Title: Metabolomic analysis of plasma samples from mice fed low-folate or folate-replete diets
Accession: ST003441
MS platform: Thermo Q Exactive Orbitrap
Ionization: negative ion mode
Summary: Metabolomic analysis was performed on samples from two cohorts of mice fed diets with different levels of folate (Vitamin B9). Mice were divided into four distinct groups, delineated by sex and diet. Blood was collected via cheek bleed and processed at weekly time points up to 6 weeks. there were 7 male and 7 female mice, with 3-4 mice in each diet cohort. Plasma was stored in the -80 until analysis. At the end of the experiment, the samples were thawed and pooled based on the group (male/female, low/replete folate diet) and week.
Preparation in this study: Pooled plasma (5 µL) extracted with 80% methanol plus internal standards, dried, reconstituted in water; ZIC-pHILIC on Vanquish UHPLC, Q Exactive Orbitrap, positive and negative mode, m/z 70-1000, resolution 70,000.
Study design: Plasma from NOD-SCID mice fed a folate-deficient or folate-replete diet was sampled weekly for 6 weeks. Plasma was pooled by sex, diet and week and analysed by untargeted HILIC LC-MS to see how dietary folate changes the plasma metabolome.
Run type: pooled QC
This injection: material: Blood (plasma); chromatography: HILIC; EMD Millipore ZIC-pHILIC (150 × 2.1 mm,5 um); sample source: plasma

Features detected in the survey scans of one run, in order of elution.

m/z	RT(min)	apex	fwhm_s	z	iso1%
271.094	7.68	3.1e4	20	-	-
242.042	7.70	2.5e5	15	-	-
432.010	7.70	1.8e5	15	1	21
405.105	7.70	1.3e5	12	-	-
414.000	7.70	1.2e5	15	1	19
399.098	7.70	8.0e4	12	1	30
369.111	7.70	7.8e4	17	-	-
269.115	7.70	7.5e4	13	-	-
966.799	7.70	7.1e4	24	-	-
252.069	7.70	6.9e4	18	-	-
415.133	7.70	6.5e4	12	-	-
409.125	7.70	5.0e4	11	-	-
323.988	7.70	4.7e4	17	-	-
442.037	7.70	4.2e4	17	-	-
431.107	7.70	3.1e4	11	-	-
362.019	7.70	2.7e4	7	-	-
595.089	7.70	2.2e4	11	-	-
189.091	7.72	1.4e5	12	-	-
163.041	7.72	1.0e5	12	-	-
142.999	7.72	1.0e5	30	-	-
413.137	7.72	6.4e4	18	-	-
421.080	7.72	6.3e4	10	-	-
594.212	7.72	4.3e4	11	-	-
342.044	7.72	4.1e4	12	-	-
427.087	7.72	3.9e4	14	-	-
348.006	7.72	3.2e4	19	-	-
306.077	7.72	3.2e4	50	-	-
424.027	7.72	3.1e4	15	-	-
396.167	7.72	2.7e4	64	-	-
483.960	7.72	2.7e4	12	-	-
604.239	7.72	2.6e4	10	-	-
258.044	7.72	2.6e4	6	-	-
280.027	7.72	2.6e4	15	-	-
296.115	7.72	2.2e4	57	-	-
212.076	7.74	2.0e5	15	1	24
218.023	7.74	9.8e4	15	-	-
869.919	7.74	6.4e4	7	-	-
217.120	7.74	5.7e4	13	-	-
119.050	7.74	5.1e4	14	-	-
363.057	7.74	3.2e4	14	-	-
336.022	7.74	3.2e4	12	-	-
236.025	7.74	3.2e4	12	-	-
302.056	7.74	3.1e4	11	-	-
285.975	7.74	3.0e4	11	-	-
269.000	7.74	2.9e4	11	-	-
155.083	7.74	2.7e4	162	-	-
392.147	7.74	2.5e4	6	-	-
181.064	7.74	2.2e4	7	-	-
168.078	7.76	1.6e5	14	-	-
401.183	7.76	1.3e5	15	-	-
308.014	7.76	1.1e5	19	-	-
119.035	7.76	9.1e4	15	-	-
258.016	7.76	6.1e4	15	-	-
403.178	7.76	5.3e4	12	-	-
360.124	7.76	4.9e4	29	-	-
155.002	7.76	4.4e4	18	-	-
461.978	7.76	4.2e4	13	-	-
275.936	7.76	3.9e4	143	-	-
155.072	7.76	3.9e4	187	-	-
318.041	7.76	3.2e4	17	-	-
358.004	7.76	3.1e4	10	-	-
172.071	7.76	3.0e4	18	-	-
364.949	7.76	2.7e4	10	-	-
228.050	7.76	2.7e4	14	-	-
243.045	7.76	2.6e4	12	-	-
260.040	7.76	2.6e4	11	-	-
356.963	7.76	2.6e4	12	-	-
379.138	7.76	2.6e4	13	-	-
207.997	7.76	2.6e4	12	-	-
869.517	7.76	2.3e4	26	-	-
372.095	7.76	2.2e4	12	-	-
140.072	7.78	1.3e5	130	-	-
286.971	7.78	1.2e5	12	-	-
141.067	7.78	2.6e4	31	-	-
208.994	7.80	1.1e5	13	-	-
966.356	7.80	6.7e4	18	-	-
304.982	7.80	5.2e4	10	-	-
253.020	7.80	3.0e4	13	-	-
194.119	7.80	2.7e4	58	-	-
278.985	7.80	2.6e4	11	-	-
117.056	7.80	2.2e4	32	-	-
212.024	7.82	2.5e5	11	-	-
300.040	7.82	9.3e4	64	-	-
869.619	7.82	5.1e4	23	-	-
100.986	7.83	8.7e4	383	-	-
215.057	7.83	6.6e4	88	-	-
330.997	7.83	2.6e4	10	-	-
112.988	7.83	2.4e4	39	-	-
324.073	7.85	1.4e5	13	1	19
869.819	7.85	7.0e4	24	-	-
215.093	7.85	6.7e4	84	-	-
289.105	7.85	3.6e4	29	-	-
88.041	7.85	3.6e4	36	-	-
312.900	7.85	3.1e4	80	-	-
219.052	7.87	1.6e5	11	-	-
216.088	7.87	4.3e4	17	-	-
235.954	7.87	3.3e4	80	-	-
246.099	7.87	3.3e4	12	-	-
159.078	7.91	6.6e4	12	-	-
341.173	7.91	3.0e4	11	-	-
491.992	7.91	2.6e4	33	-	-
101.025	7.93	1.8e5	14	-	-
155.947	7.93	1.5e5	92	-	-
290.069	7.93	5.0e4	11	-	-
216.100	7.93	4.8e4	16	-	-
294.889	7.93	3.9e4	52	-	-
222.099	7.95	9.7e4	11	-	-
327.161	7.95	3.5e4	10	-	-
130.051	7.95	2.8e4	61	-	-
166.047	7.95	2.5e4	30	-	-
83.014	7.95	2.4e4	50	-	-
156.944	7.97	1.1e5	88	-	-
167.014	7.97	5.2e4	12	-	-
869.719	7.97	5.1e4	7	-	-
141.017	7.97	3.7e4	11	-	-
311.902	7.97	3.5e4	79	-	-
283.069	7.97	3.4e4	11	-	-
206.031	7.97	2.9e4	33	-	-
310.903	7.99	1.7e5	86	-	-
166.062	7.99	3.0e4	23	-	-
225.089	7.99	3.0e4	20	-	-
246.982	7.99	2.9e4	13	-	-
229.049	7.99	2.8e4	8	-	-
184.062	8.01	4.8e4	144	-	-
343.115	8.01	3.1e4	10	-	-
357.885	8.01	3.0e4	41	-	-
154.063	8.03	3.9e4	76	-	-
118.051	8.03	3.5e4	107	-	-
516.963	8.03	3.2e4	12	-	-
299.069	8.03	3.1e4	12	-	-
120.997	8.03	2.7e4	150	-	-
125.900	8.05	2.2e5	92	-	-
313.068	8.05	1.5e5	12	1	15
437.989	8.05	3.3e4	10	-	-
244.119	8.05	2.7e4	81	-	-
132.067	8.05	2.5e4	14	-	-
242.115	8.07	1.2e5	17	-	-
438.986	8.07	7.7e4	16	1	29
251.078	8.07	7.4e4	10	-	-
293.892	8.07	5.9e4	84	-	-
138.942	8.07	2.4e4	26	-	-
136.041	8.07	2.4e4	31	-	-
283.030	8.09	1.6e5	16	-	-
132.031	8.09	1.5e5	12	-	-
367.106	8.09	8.6e4	11	-	-
239.104	8.09	2.6e4	11	-	-
360.012	8.11	8.0e4	14	-	-
215.033	8.11	7.5e4	14	-	-
301.105	8.11	5.4e4	12	-	-
206.950	8.11	4.7e4	42	-	-
282.034	8.11	4.1e4	16	-	-
201.125	8.11	2.6e4	12	-	-
122.968	8.13	9.1e4	119	-	-
347.059	8.13	4.2e4	12	-	-
148.992	8.13	3.8e4	12	-	-
217.030	8.13	3.1e4	12	-	-
342.120	8.13	3.0e4	10	-	-
153.017	8.13	2.7e4	11	-	-
199.062	8.13	2.3e4	60	-	-
140.978	8.15	6.7e4	48	-	-
137.987	8.15	6.5e4	16	-	-
323.080	8.15	6.1e4	12	-	-
195.075	8.15	5.1e4	14	-	-
203.093	8.15	5.0e4	13	-	-
328.926	8.15	3.3e4	118	-	-
140.966	8.15	2.8e4	39	-	-
177.077	8.15	2.6e4	10	-	-
144.031	8.15	2.4e4	27	-	-
254.907	8.15	2.4e4	35	-	-
134.973	8.17	9.5e4	43	-	-
146.083	8.17	4.2e4	23	-	-
222.916	8.17	4.1e4	43	-	-
180.959	8.17	3.9e4	35	-	-
204.031	8.17	3.9e4	17	-	-
315.985	8.17	3.7e4	10	-	-
276.055	8.17	3.5e4	11	-	-
220.083	8.17	3.4e4	12	-	-
458.840	8.17	2.7e4	38	-	-
327.058	8.17	2.7e4	10	-	-
194.940	8.19	1.3e5	111	-	-
334.992	8.19	8.8e4	10	-	-
359.881	8.19	2.6e4	38	-	-
319.900	8.19	2.4e4	111	-	-
175.062	8.21	7.6e4	15	-	-
415.982	8.21	4.4e4	8	-	-
94.978	8.21	3.5e4	117	-	-
327.986	8.21	3.0e4	36	-	-
186.021	8.21	2.6e4	7	-	-
166.035	8.21	2.4e4	8	-	-
287.053	8.23	2.0e5	11	1	13
338.005	8.23	1.5e5	10	-	-
162.961	8.23	1.3e5	35	-	-
111.020	8.23	9.4e4	13	-	-
102.056	8.23	9.2e4	21	-	-
156.955	8.23	6.1e4	37	-	-
254.016	8.23	5.6e4	63	-	-
94.984	8.23	3.2e4	19	-	-
88.004	8.23	3.1e4	93	-	-
375.128	8.23	2.6e4	6	-	-
264.920	8.25	6.4e4	11	-	-
340.987	8.25	3.8e4	9	-	-
166.062	8.25	3.1e4	8	-	-
234.933	8.25	3.1e4	39	-	-
236.174	8.25	3.0e4	19	-	-
176.930	8.25	2.8e4	43	-	-
294.904	8.25	2.7e4	37	-	-
171.078	8.25	2.4e4	12	-	-
314.887	8.25	2.3e4	39	-	-
172.929	8.25	2.2e4	11	-	-
228.932	8.27	1.0e5	42	-	-
396.972	8.27	5.6e4	9	-	-
255.954	8.27	4.7e4	8	-	-
133.015	8.27	4.2e4	20	-	-
94.984	8.27	3.4e4	23	-	-
359.099	8.27	3.2e4	11	-	-
400.092	8.27	2.9e4	9	-	-
360.889	8.27	2.3e4	37	-	-
266.918	8.29	4.4e4	9	-	-
807.108	8.29	4.4e4	13	-	-
398.970	8.29	3.0e4	6	-	-
139.026	8.29	2.9e4	6	-	-
166.014	8.31	2.5e5	11	-	-
195.051	8.31	1.3e5	11	-	-
124.015	8.31	8.2e4	11	-	-
400.954	8.31	6.4e4	9	-	-
359.049	8.31	5.5e4	8	-	-
313.932	8.31	3.9e4	75	-	-
294.968	8.31	3.6e4	7	-	-
307.036	8.31	3.1e4	8	-	-
244.970	8.31	2.8e4	8	-	-
233.104	8.31	2.6e4	9	-	-
207.002	8.31	2.4e4	6	-	-
228.088	8.31	2.2e4	5	-	-
216.922	8.31	2.2e4	41	-	-
245.115	8.33	1.8e5	11	1	11
173.082	8.33	1.6e5	9	-	-
163.025	8.33	1.5e5	11	-	-
182.032	8.33	1.4e5	11	-	-
357.032	8.33	1.3e5	8	-	-
244.906	8.33	4.7e4	41	-	-
378.110	8.33	4.7e4	9	-	-
448.933	8.33	4.2e4	7	-	-
152.996	8.33	3.8e4	9	-	-
204.977	8.33	3.5e4	8	-	-
74.994	8.33	3.2e4	44	-	-
208.098	8.33	2.6e4	148	-	-
141.056	8.33	2.5e4	41	-	-
134.961	8.33	2.4e4	45	-	-
126.056	8.33	2.4e4	38	-	-
80.917	8.35	1.3e5	4	-	-
211.002	8.35	7.5e4	9	-	-
165.006	8.35	4.7e4	11	-	-
338.053	8.35	3.6e4	18	-	-
377.984	8.35	3.2e4	39	-	-
183.016	8.35	3.0e4	7	-	-
413.072	8.35	2.8e4	7	-	-
378.047	8.35	2.6e4	8	-	-
356.065	8.35	2.4e4	8	-	-
260.929	8.35	2.3e4	14	-	-
249.783	8.37	1.1e5	6	-	-
103.004	8.37	6.6e4	11	-	-
251.781	8.37	5.9e4	6	-	-
160.850	8.37	5.8e4	5	-	-
247.784	8.37	5.4e4	6	-	-
258.783	8.37	4.6e4	8	-	-
331.054	8.37	3.6e4	5	-	-
986.582	8.37	3.3e4	9	-	-
260.781	8.37	3.3e4	5	-	-
333.070	8.37	3.2e4	7	-	-
77.970	8.37	3.1e4	71	-	-
310.868	8.37	2.8e4	6	-	-
115.004	8.37	2.5e4	88	-	-
316.982	8.39	2.0e5	11	1	17
303.059	8.39	1.5e5	8	-	-
386.973	8.39	1.1e5	9	-	-
171.848	8.39	1.0e5	7	-	-
346.163	8.39	7.5e4	27	-	-
265.750	8.39	5.5e4	6	-	-
256.785	8.39	3.7e4	7	-	-
158.852	8.39	3.2e4	6	-	-
220.767	8.41	2.1e5	8	-	-
267.748	8.41	1.3e5	7	-	-
334.992	8.41	1.2e5	11	-	-
352.657	8.41	1.2e5	9	1	26
350.657	8.41	1.1e5	8	-	-
248.946	8.41	9.7e4	11	-	-
191.057	8.41	9.4e4	13	-	-
269.746	8.41	8.7e4	8	-	-
226.761	8.41	8.2e4	9	-	-
351.658	8.41	6.9e4	9	-	-
348.658	8.41	6.9e4	7	-	-
177.041	8.41	6.7e4	12	-	-
308.996	8.41	6.4e4	11	-	-
888.022	8.41	5.9e4	26	-	-
394.959	8.41	5.5e4	11	-	-
349.659	8.41	4.6e4	8	-	-
284.984	8.41	4.5e4	8	-	-
347.048	8.41	4.1e4	8	-	-
368.063	8.41	3.9e4	7	-	-
154.018	8.41	3.4e4	11	-	-
356.655	8.41	2.9e4	7	-	-
333.996	8.41	2.8e4	8	-	-
271.744	8.41	2.7e4	5	-	-
104.072	8.41	2.7e4	14	-	-
327.058	8.41	2.2e4	5	-	-
304.681	8.43	1.4e5	7	-	-
302.683	8.43	1.4e5	7	-	-
306.679	8.43	1.2e5	7	-	-
323.080	8.43	1.1e5	8	-	-
238.008	8.43	8.2e4	11	-	-
315.985	8.43	5.3e4	9	-	-
310.706	8.43	5.0e4	12	-	-
149.046	8.43	4.9e4	22	-	-
278.057	8.43	3.2e4	5	-	-
516.925	8.43	3.2e4	7	-	-
438.948	8.43	3.0e4	7	-	-
322.084	8.43	2.5e4	9	-	-
97.004	8.45	1.9e5	11	-	-
181.072	8.45	1.9e5	11	-	-
256.736	8.45	1.6e5	8	-	-
264.727	8.45	1.2e5	7	-	-
368.126	8.45	1.1e5	9	-	-
279.053	8.45	1.1e5	7	-	-
346.081	8.45	9.0e4	9	-	-
179.019	8.45	8.4e4	8	-	-
246.948	8.45	8.0e4	11	-	-
887.922	8.45	7.4e4	6	-	-
260.943	8.45	5.8e4	6	-	-
807.292	8.45	5.5e4	14	-	-
304.708	8.45	5.5e4	12	-	-
315.057	8.45	5.1e4	7	-	-
308.677	8.45	5.0e4	5	-	-
219.012	8.45	4.3e4	7	-	-
157.012	8.45	4.0e4	6	-	-
325.095	8.45	3.9e4	8	-	-
227.794	8.45	3.6e4	8	-	-
332.126	8.45	3.2e4	12	-	-
293.050	8.45	3.0e4	5	-	-
300.685	8.45	2.8e4	6	-	-
302.710	8.45	2.6e4	9	-	-
324.976	8.45	2.5e4	7	-	-
211.787	8.47	2.0e5	6	-	-
257.734	8.47	2.0e5	5	-	-
259.732	8.47	2.0e5	6	-	-
140.920	8.47	1.2e5	9	-	-
142.918	8.47	1.2e5	9	-	-
127.898	8.47	1.1e5	14	-	-
308.708	8.47	8.4e4	12	-	-
261.730	8.47	8.3e4	5	-	-
217.780	8.47	7.9e4	7	-	-
255.736	8.47	7.9e4	5	-	-
337.064	8.47	7.9e4	6	-	-
303.682	8.47	7.4e4	5	-	-
887.722	8.47	5.8e4	7	2	77
307.708	8.47	4.8e4	12	-	-
258.945	8.47	4.5e4	6	-	-
305.709	8.47	4.2e4	9	-	-
260.998	8.47	3.8e4	7	-	-
290.007	8.47	3.7e4	11	-	-
236.938	8.47	2.8e4	5	-	-
739.932	8.47	2.7e4	18	-	-
220.777	8.49	1.5e5	8	-	-
182.811	8.49	1.1e5	8	-	-
257.820	8.49	8.9e4	5	-	-
410.837	8.49	8.7e4	12	-	-
255.823	8.49	8.2e4	5	-	-
236.963	8.49	7.9e4	11	-	-
408.840	8.49	7.4e4	12	-	-
134.862	8.49	6.0e4	5	-	-
334.857	8.49	5.5e4	13	-	-
214.996	8.51	2.0e5	6	-	-
306.707	8.51	8.8e4	12	-	-
238.961	8.51	7.5e4	11	-	-
314.850	8.51	6.5e4	8	-	-
192.989	8.51	6.2e4	6	-	-
216.993	8.51	5.5e4	7	-	-
262.758	8.51	5.2e4	8	-	-
312.852	8.51	5.1e4	12	-	-
182.825	8.51	4.8e4	8	-	-
264.758	8.51	4.7e4	11	-	-
139.052	8.51	2.6e4	55	-	-
173.829	8.53	1.4e5	20	-	-
224.014	8.53	9.5e4	6	-	-
253.884	8.53	8.7e4	11	-	-
316.880	8.53	6.4e4	7	-	-
394.858	8.53	4.9e4	11	-	-
260.759	8.53	4.9e4	8	-	-
256.879	8.53	4.9e4	13	-	-
344.147	8.53	3.8e4	7	-	-
184.823	8.53	3.8e4	5	-	-
145.015	8.53	3.0e4	15	-	-
153.093	8.53	2.7e4	13	-	-
224.980	8.53	2.5e4	5	-	-
138.876	8.55	2.0e5	9	-	-
136.878	8.55	1.9e5	9	-	-
255.882	8.55	9.8e4	12	-	-
111.009	8.55	8.5e4	16	-	-
208.986	8.55	8.4e4	8	-	-
239.116	8.55	7.6e4	13	-	-
228.088	8.55	6.1e4	8	-	-
